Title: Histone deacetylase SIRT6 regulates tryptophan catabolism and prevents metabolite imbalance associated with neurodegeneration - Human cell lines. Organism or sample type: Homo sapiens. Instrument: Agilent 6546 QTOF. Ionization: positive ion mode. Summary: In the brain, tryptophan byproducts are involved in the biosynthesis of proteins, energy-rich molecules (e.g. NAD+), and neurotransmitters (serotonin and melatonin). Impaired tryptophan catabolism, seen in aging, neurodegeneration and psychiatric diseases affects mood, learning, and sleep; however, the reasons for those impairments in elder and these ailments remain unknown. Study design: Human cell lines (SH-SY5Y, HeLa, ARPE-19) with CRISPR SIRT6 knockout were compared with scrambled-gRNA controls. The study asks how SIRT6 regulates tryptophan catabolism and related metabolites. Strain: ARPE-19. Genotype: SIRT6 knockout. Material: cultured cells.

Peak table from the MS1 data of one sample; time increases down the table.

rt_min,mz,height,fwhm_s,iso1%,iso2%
9.12,814.424,1.8e4,29,-,-
9.12,778.939,1.8e4,5,-,-
9.12,942.564,1.7e4,24,107,-
9.12,968.078,1.7e4,13,-,-
9.12,994.693,1.6e4,14,-,-
9.14,988.587,5.6e4,10,-,-
9.14,832.719,5.4e4,23,-,-
9.14,988.647,5.4e4,9,-,-
9.14,942.155,4.6e4,33,39,-
9.14,988.530,4.4e4,10,-,-
9.14,942.204,4.2e4,31,58,-
9.14,873.409,3.9e4,28,66,-
9.14,852.636,3.9e4,33,-,-
9.14,813.921,3.6e4,19,-,-
9.14,989.881,3.6e4,9,-,-
9.14,967.669,3.5e4,25,62,-
9.14,873.383,3.5e4,36,52,-
9.14,994.523,3.5e4,18,-,-
9.14,988.881,3.5e4,9,-,-
9.14,933.778,3.4e4,9,-,-
9.14,832.853,3.3e4,23,-,-
9.14,895.248,3.3e4,25,61,-
9.14,813.935,3.3e4,18,52,-
9.14,967.641,3.2e4,35,76,-
9.14,873.455,3.2e4,38,100,-
9.14,761.928,3.2e4,18,-,-
9.14,918.132,3.2e4,26,93,-
9.14,917.900,3.2e4,28,-,-
9.14,778.557,3.1e4,33,-,-
9.14,967.703,3.0e4,30,70,-
9.14,832.872,2.9e4,34,61,-
9.14,933.833,2.8e4,8,-,-
9.14,941.429,2.8e4,34,72,-
9.14,967.750,2.8e4,30,-,-
9.14,814.000,2.6e4,20,88,-
9.14,942.269,2.6e4,25,86,-
9.14,941.994,2.5e4,13,115,-
9.14,990.115,2.4e4,9,-,-
9.14,900.497,2.4e4,48,-,-
9.14,990.057,2.3e4,9,-,-
9.14,746.142,2.2e4,29,-,-
9.14,895.311,2.1e4,25,98,-
9.14,761.807,2.1e4,13,-,-
9.14,795.927,2.1e4,23,83,-
9.14,833.309,2.1e4,36,-,-
9.14,967.804,2.0e4,30,-,-
9.14,918.249,2.0e4,29,128,-
9.14,942.880,2.0e4,25,-,-
9.14,942.865,2.0e4,34,92,-
9.14,762.059,1.9e4,30,-,-
9.14,873.548,1.9e4,19,-,-
9.14,985.971,1.9e4,34,101,-
9.14,762.074,1.9e4,26,-,-
9.14,778.643,1.9e4,21,87,-
9.14,967.841,1.8e4,18,119,-
9.14,796.322,1.8e4,14,-,-
9.14,933.555,1.8e4,6,132,-
9.14,968.122,1.8e4,25,140,-
9.14,762.101,1.7e4,9,-,-
9.14,813.635,1.7e4,19,-,-
9.14,896.183,1.7e4,9,-,-
9.14,833.686,1.7e4,16,-,-
9.14,833.091,1.6e4,19,-,-
9.14,730.886,1.6e4,15,-,-
9.16,307.110,1.2e5,6,-,-
9.16,329.092,7.1e4,5,-,-
9.16,895.193,4.9e4,20,38,-
9.16,873.364,4.9e4,24,42,-
9.16,873.395,4.7e4,11,64,-
9.16,813.883,4.4e4,31,-,-
9.16,917.998,4.4e4,34,-,-
9.16,778.470,4.3e4,13,-,-
9.16,967.613,4.1e4,30,-,-
9.16,832.816,3.9e4,34,59,-
9.16,761.914,3.8e4,31,-,-
9.16,852.620,3.8e4,31,57,-
9.16,918.123,3.7e4,31,-,-
9.16,918.147,3.6e4,14,82,-
9.16,895.232,3.3e4,28,69,-
9.16,967.485,3.2e4,11,-,-
9.16,918.175,3.1e4,18,76,-
9.16,762.031,2.9e4,25,-,-
9.16,988.410,2.8e4,10,-,-
9.16,852.679,2.7e4,19,95,-
9.16,895.274,2.7e4,23,-,-
9.16,994.553,2.6e4,6,71,-
9.16,994.598,2.6e4,28,65,-
9.16,942.319,2.6e4,28,63,-
9.16,988.940,2.5e4,9,96,-
9.16,814.014,2.4e4,20,76,-
9.16,853.057,2.4e4,16,81,-
9.16,895.542,2.4e4,21,-,-
9.16,873.517,2.3e4,10,-,-
9.16,746.106,2.3e4,15,-,-
9.16,968.218,2.1e4,21,101,-
9.16,968.265,2.1e4,19,104,-
9.16,874.191,2.1e4,18,-,-
9.16,942.844,2.1e4,14,94,-
9.16,994.242,2.0e4,11,-,-
9.16,814.029,1.9e4,9,126,-
